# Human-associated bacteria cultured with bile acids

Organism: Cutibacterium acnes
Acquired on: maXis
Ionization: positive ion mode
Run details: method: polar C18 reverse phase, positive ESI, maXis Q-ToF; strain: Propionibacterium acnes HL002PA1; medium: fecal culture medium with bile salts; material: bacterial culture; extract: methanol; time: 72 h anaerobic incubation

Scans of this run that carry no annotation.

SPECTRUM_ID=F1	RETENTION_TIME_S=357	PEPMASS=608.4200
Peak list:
* 599.912 37
* 599.433 42
* 467.268 140
* 450.258 51
* 449.260 157
* 431.247 160
* 412.770 42
* 394.260 64
* 359.287 55
* 358.283 262
* 357.279 1000
* 339.270 44
* 321.261 40
* 229.199 38
* 221.157 39
* 215.183 83
* 181.121 35
* 135.115 37

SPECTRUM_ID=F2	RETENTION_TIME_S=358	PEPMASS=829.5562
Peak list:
* 829.554 397
* 826.571 46
* 825.557 54
* 752.830 47
* 455.269 55
* 439.272 96
* 439.197 57
* 438.269 347
* 438.191 93
* 437.265 1000
* 437.193 296
* 435.263 52
* 416.298 46
* 415.289 54
* 358.279 62
* 357.280 55
* 184.074 208
* 104.108 58

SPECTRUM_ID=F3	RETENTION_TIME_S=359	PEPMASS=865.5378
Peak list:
* 712.395 33
* 704.957 36
* 645.402 34
* 573.240 54
* 554.209 34
* 547.235 31
* 541.057 32
* 505.250 43
* 476.251 122
* 475.238 285
* 474.244 194
* 473.240 1000
* 444.208 28
* 437.266 316
* 415.301 55
* 413.275 32
* 343.215 29
* 80.949 188

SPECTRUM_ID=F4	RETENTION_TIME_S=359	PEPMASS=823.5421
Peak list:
* 823.536 1000
* 766.598 137
* 760.484 128
* 627.382 163
* 600.875 149
* 478.293 116
* 451.253 130
* 450.269 187
* 449.255 894
* 439.261 126
* 437.267 434
* 431.249 446
* 374.928 123
* 358.283 118
* 254.945 135
* 184.072 268
* 95.087 135
* 84.083 137

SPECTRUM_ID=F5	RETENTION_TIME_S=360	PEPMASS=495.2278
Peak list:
* 493.252 79
* 456.278 65
* 455.269 123
* 453.261 100
* 453.245 95
* 449.255 79
* 438.267 234
* 437.264 1000
* 432.244 66
* 431.249 62
* 417.293 66
* 414.919 73
* 413.235 78
* 403.182 85
* 360.183 78
* 357.278 125
* 321.263 66
* 180.029 62

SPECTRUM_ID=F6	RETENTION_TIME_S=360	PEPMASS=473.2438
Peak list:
* 467.274 258
* 455.286 121
* 449.252 224
* 441.317 126
* 438.272 234
* 437.262 1000
* 431.257 279
* 417.279 97
* 416.285 313
* 415.282 171
* 413.230 147
* 395.225 266
* 393.297 118
* 317.162 126
* 214.161 97
* 164.158 147
* 82.946 595
* 80.949 516

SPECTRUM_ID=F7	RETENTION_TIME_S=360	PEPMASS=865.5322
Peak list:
* 792.623 85
* 636.373 88
* 613.182 88
* 498.755 96
* 476.241 141
* 475.286 86
* 475.239 332
* 474.244 470
* 473.241 1000
* 438.252 103
* 437.261 292
* 407.248 77
* 366.147 106
* 336.918 79
* 204.081 104
* 200.951 83
* 158.961 86
* 81.069 96

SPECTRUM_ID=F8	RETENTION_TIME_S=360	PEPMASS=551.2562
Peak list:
* 519.222 52
* 507.217 49
* 505.266 103
* 495.221 95
* 447.203 47
* 438.267 143
* 437.264 1000
* 437.168 56
* 415.284 150
* 362.987 48
* 339.263 64
* 334.219 59
* 315.137 61
* 243.213 52
* 178.892 47
* 166.945 70
* 140.074 67
* 84.081 47

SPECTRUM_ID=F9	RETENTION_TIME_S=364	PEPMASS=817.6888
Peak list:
* 817.682 113
* 695.263 52
* 593.985 48
* 502.880 45
* 488.776 45
* 467.230 58
* 391.174 44
* 357.249 46
* 289.176 53
* 226.951 117
* 184.074 1000
* 164.928 52
* 158.956 78
* 125.008 45
* 104.106 46
* 86.096 46
* 80.946 48
* 75.045 45

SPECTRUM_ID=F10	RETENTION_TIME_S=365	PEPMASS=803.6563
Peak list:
* 765.470 48
* 661.010 49
* 600.965 49
* 587.148 51
* 582.707 51
* 504.940 57
* 472.900 48
* 466.969 53
* 462.795 46
* 458.823 46
* 415.283 208
* 408.864 54
* 314.897 48
* 296.159 49
* 239.068 46
* 229.124 78
* 226.950 132
* 184.073 1000

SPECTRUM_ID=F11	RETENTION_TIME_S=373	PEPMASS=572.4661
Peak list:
* 572.467 1000
* 570.446 135
* 551.312 97
* 415.262 112
* 392.813 92
* 384.901 110
* 366.836 94
* 307.091 89
* 278.154 112
* 264.889 135
* 239.954 82
* 220.935 97
* 203.058 79
* 200.953 117
* 188.942 99
* 184.884 115
* 144.065 133
* 128.954 271

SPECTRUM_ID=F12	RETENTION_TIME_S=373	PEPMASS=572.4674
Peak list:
* 572.471 1000
* 570.451 114
* 569.305 66
* 404.973 75
* 388.979 62
* 388.855 91
* 319.994 78
* 297.782 71
* 286.813 66
* 258.219 126
* 243.878 71
* 219.023 107
* 184.890 73
* 173.000 84
* 163.074 91
* 162.048 105
* 90.976 203
* 82.942 82

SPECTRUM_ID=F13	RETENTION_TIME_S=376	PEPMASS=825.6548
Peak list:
* 768.586 90
* 767.548 92
* 766.568 399
* 644.600 73
* 643.589 133
* 642.581 280
* 641.025 84
* 616.618 70
* 463.210 70
* 460.251 75
* 420.869 95
* 280.901 90
* 226.952 176
* 216.939 70
* 184.072 1000
* 158.966 116
* 140.070 83
* 125.003 86

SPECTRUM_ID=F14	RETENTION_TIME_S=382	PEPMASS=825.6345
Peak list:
* 825.641 156
* 767.590 177
* 766.573 240
* 708.816 42
* 644.591 68
* 643.590 139
* 642.579 95
* 536.872 44
* 464.833 38
* 428.015 38
* 420.886 64
* 404.916 38
* 364.902 43
* 296.891 40
* 185.075 55
* 184.073 1000
* 120.986 40
* 86.096 136

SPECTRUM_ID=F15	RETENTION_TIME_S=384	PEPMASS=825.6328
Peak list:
* 823.657 47
* 781.502 38
* 767.582 142
* 766.575 381
* 644.584 55
* 643.579 53
* 642.574 306
* 640.607 43
* 550.308 39
* 337.141 36
* 264.264 46
* 226.951 97
* 216.918 52
* 184.074 1000
* 158.966 125
* 146.979 52
* 125.001 43
* 86.096 99

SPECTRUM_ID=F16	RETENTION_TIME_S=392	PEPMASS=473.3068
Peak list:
* 473.310 1000
* 470.376 63
* 415.298 67
* 389.270 71
* 367.137 63
* 341.206 141
* 285.236 143
* 275.113 71
* 273.188 71
* 273.018 83
* 272.828 67
* 251.039 63
* 235.088 86
* 211.101 79
* 202.958 57
* 200.951 234
* 199.112 73
* 158.110 92

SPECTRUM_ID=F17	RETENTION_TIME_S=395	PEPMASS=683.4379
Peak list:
* 683.435 1000
* 608.344 54
* 606.348 49
* 488.234 49
* 480.929 64
* 391.959 49
* 359.035 55
* 345.251 95
* 344.876 84
* 322.186 65
* 260.125 65
* 258.911 47
* 252.275 49
* 227.099 59
* 184.092 78
* 126.056 71
* 113.025 62
* 80.951 62

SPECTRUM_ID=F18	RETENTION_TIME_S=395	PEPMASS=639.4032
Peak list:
* 639.407 1000
* 636.335 53
* 579.397 68
* 572.295 54
* 553.304 69
* 546.107 57
* 507.074 72
* 430.234 69
* 385.097 53
* 323.978 58
* 321.196 56
* 300.916 56
* 271.171 70
* 244.850 58
* 242.856 51
* 184.891 53
* 158.964 50
* 155.069 53

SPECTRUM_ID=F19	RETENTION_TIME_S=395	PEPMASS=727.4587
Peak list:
* 727.461 726
* 725.549 79
* 667.498 187
* 666.491 175
* 543.487 169
* 542.490 258
* 431.849 99
* 386.831 77
* 335.223 94
* 266.283 86
* 252.880 91
* 226.953 75
* 184.072 1000
* 168.068 94
* 158.960 145
* 146.981 140
* 132.079 77
* 121.098 77

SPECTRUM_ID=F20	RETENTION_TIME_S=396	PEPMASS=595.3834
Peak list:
* 595.384 1000
* 593.577 54
* 534.312 95
* 501.140 63
* 419.031 49
* 373.216 55
* 320.868 108
* 311.297 85
* 299.060 56
* 264.268 65
* 252.881 55
* 200.950 82
* 200.936 93
* 186.123 49
* 184.890 49
* 158.970 78
* 151.140 60
* 115.076 52

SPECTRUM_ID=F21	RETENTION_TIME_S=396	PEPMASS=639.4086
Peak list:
* 639.407 1000
* 635.893 60
* 622.330 47
* 574.240 46
* 572.801 42
* 506.786 45
* 504.281 50
* 503.358 41
* 446.790 51
* 363.095 41
* 362.863 61
* 297.179 55
* 285.237 69
* 264.270 98
* 242.949 50
* 216.923 43
* 192.983 47
* 90.978 62

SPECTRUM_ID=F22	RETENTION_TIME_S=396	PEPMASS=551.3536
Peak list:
* 551.357 1000
* 548.476 63
* 505.253 63
* 465.187 53
* 425.202 65
* 365.172 53
* 347.166 56
* 345.225 80
* 343.214 56
* 317.214 72
* 302.299 69
* 210.074 52
* 202.896 58
* 184.892 59
* 129.056 72
* 128.955 110
* 110.074 56
* 90.977 107

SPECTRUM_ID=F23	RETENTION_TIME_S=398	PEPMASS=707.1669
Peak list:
* 707.167 137
* 565.550 33
* 437.228 15
* 310.934 20
* 254.909 18
* 243.944 22
* 227.953 38
* 226.952 31
* 200.950 32
* 193.089 17
* 185.078 103
* 184.890 20
* 184.073 1000
* 159.970 16
* 132.991 16
* 125.000 74
* 104.106 15
* 86.096 29

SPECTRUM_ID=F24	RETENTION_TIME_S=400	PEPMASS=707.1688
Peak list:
* 707.170 567
* 567.332 17
* 566.540 17
* 565.556 14
* 564.146 14
* 492.343 18
* 287.008 15
* 242.941 24
* 228.959 22
* 226.950 34
* 225.050 18
* 208.036 14
* 185.073 39
* 184.074 1000
* 153.098 18
* 138.103 16
* 90.980 17
* 86.098 31

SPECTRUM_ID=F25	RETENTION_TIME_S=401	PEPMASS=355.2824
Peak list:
* 355.281 1000
* 340.357 70
* 339.271 56
* 272.024 61
* 261.198 120
* 217.152 71
* 211.150 61
* 209.149 77
* 184.072 83
* 180.146 58
* 175.151 62
* 158.965 98
* 149.064 71
* 121.097 61
* 105.036 59
* 95.085 95
* 78.986 65
* 77.005 134

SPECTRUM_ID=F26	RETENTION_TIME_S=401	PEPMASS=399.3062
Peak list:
* 399.309 1000
* 357.166 50
* 351.172 27
* 343.238 68
* 305.269 36
* 299.274 40
* 298.275 38
* 296.297 42
* 284.301 55
* 265.272 34
* 259.128 50
* 248.077 40
* 233.097 46
* 184.078 130
* 166.061 59
* 97.102 49

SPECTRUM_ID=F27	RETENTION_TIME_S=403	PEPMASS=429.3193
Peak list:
* 429.318 787
* 325.234 97
* 324.332 122
* 323.192 66
* 312.909 95
* 255.104 66
* 234.114 68
* 226.956 128
* 222.910 78
* 214.071 68
* 200.962 75
* 197.117 75
* 159.028 86
* 159.001 91
* 158.963 549
* 133.991 64
* 129.103 84
* 90.977 1000

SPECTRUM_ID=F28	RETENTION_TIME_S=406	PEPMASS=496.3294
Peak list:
* 496.325 767
* 494.272 93
* 493.336 122
* 475.279 82
* 447.284 78
* 447.152 84
* 425.260 95
* 375.209 111
* 367.177 133
* 332.186 73
* 312.829 120
* 294.864 78
* 259.240 95
* 226.951 1000
* 158.964 521
* 129.069 111
* 90.977 437
* 80.954 144

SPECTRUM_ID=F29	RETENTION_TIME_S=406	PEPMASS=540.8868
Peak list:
* 538.337 79
* 514.167 73
* 463.500 72
* 450.206 104
* 360.054 103
* 353.195 89
* 336.925 116
* 284.292 116
* 262.866 83
* 256.260 197
* 203.070 75
* 200.952 1000
* 199.032 77
* 184.889 70
* 177.147 77
* 164.936 89
* 138.099 87
* 90.974 81

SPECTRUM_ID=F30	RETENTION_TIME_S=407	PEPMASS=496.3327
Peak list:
* 496.325 771
* 494.459 96
* 494.273 128
* 493.314 100
* 464.722 92
* 427.321 90
* 426.274 100
* 361.853 102
* 360.296 90
* 314.231 72
* 266.969 70
* 237.107 136
* 226.952 1000
* 222.975 68
* 184.892 232
* 158.965 818
* 90.978 423
* 83.062 190

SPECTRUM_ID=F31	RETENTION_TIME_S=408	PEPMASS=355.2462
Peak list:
* 295.264 417
* 285.297 452
* 266.995 464
* 253.005 393
* 225.163 405
* 184.075 440
* 169.102 464
* 163.152 476
* 161.130 476
* 147.114 1000
* 142.129 417
* 123.030 440
* 111.121 512
* 110.107 714
* 95.018 464
* 90.975 357
* 81.069 548
* 80.949 440

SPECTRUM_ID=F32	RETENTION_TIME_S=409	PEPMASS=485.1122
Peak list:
* 485.119 1000
* 483.269 199
* 466.371 139
* 442.278 165
* 437.267 247
* 283.264 169
* 282.949 208
* 229.016 151
* 216.926 290
* 183.102 173
* 176.110 177
* 158.965 268
* 147.004 234
* 128.955 147
* 115.078 195
* 95.087 139
* 81.069 186
* 80.949 147

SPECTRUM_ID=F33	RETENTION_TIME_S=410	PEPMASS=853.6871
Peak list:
* 853.681 621
* 796.605 181
* 795.603 854
* 794.597 1000
* 793.603 215
* 672.621 181
* 671.615 431
* 670.613 729
* 668.595 293
* 378.909 351
* 336.932 158
* 310.931 193
* 293.301 148
* 292.304 260
* 226.956 224
* 184.072 868
* 146.982 208
* 86.097 219

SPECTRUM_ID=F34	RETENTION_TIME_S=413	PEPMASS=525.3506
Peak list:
* 525.349 1000
* 523.620 80
* 523.350 80
* 522.596 113
* 485.295 58
* 460.353 132
* 414.776 85
* 389.036 86
* 323.149 83
* 321.867 130
* 320.869 118
* 317.206 69
* 286.815 66
* 283.263 90
* 252.872 250
* 226.958 60
* 189.047 82
* 108.986 60

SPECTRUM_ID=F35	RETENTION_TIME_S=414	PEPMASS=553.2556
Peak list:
* 553.256 1000
* 551.635 51
* 551.461 24
* 550.632 109
* 464.295 33
* 419.188 142
* 343.213 36
* 323.141 31
* 239.128 25
* 235.132 39
* 226.956 23
* 182.895 33
* 158.960 32
* 152.038 26
* 147.058 24
* 121.026 23
* 90.977 38
* 80.950 52

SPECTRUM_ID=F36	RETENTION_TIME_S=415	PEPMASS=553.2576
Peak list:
* 553.256 1000
* 551.625 40
* 551.600 38
* 550.624 77
* 445.280 41
* 437.258 56
* 425.234 42
* 420.182 44
* 419.184 122
* 325.159 43
* 298.358 47
* 285.121 76
* 266.194 40
* 251.129 69
* 212.079 39
* 175.061 51
* 158.965 46
* 109.095 40

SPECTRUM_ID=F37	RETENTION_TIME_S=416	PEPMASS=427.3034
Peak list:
* 427.302 1000
* 425.297 105
* 357.149 59
* 336.327 87
* 301.137 98
* 255.119 75
* 254.001 68
* 253.102 80
* 226.949 199
* 193.088 51
* 189.016 227
* 186.891 62
* 185.888 60
* 184.888 56
* 182.892 53
* 158.963 541
* 132.987 95
* 90.976 357

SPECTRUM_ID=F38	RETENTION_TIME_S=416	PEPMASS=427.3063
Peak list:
* 427.305 489
* 425.284 425
* 380.099 75
* 369.183 60
* 357.198 46
* 315.116 97
* 312.292 49
* 254.198 56
* 237.128 46
* 226.954 196
* 219.018 71
* 201.125 72
* 189.011 50
* 185.886 68
* 184.886 48
* 158.963 291
* 91.983 52
* 90.977 1000

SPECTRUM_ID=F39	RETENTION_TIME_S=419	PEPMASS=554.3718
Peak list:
* 554.371 1000
* 552.646 72
* 551.641 160
* 487.977 69
* 474.060 60
* 376.324 80
* 358.253 60
* 352.896 64
* 312.302 94
* 311.295 316
* 238.925 61
* 226.950 393
* 219.102 63
* 216.921 189
* 200.950 80
* 170.062 57
* 137.973 69
* 90.977 170
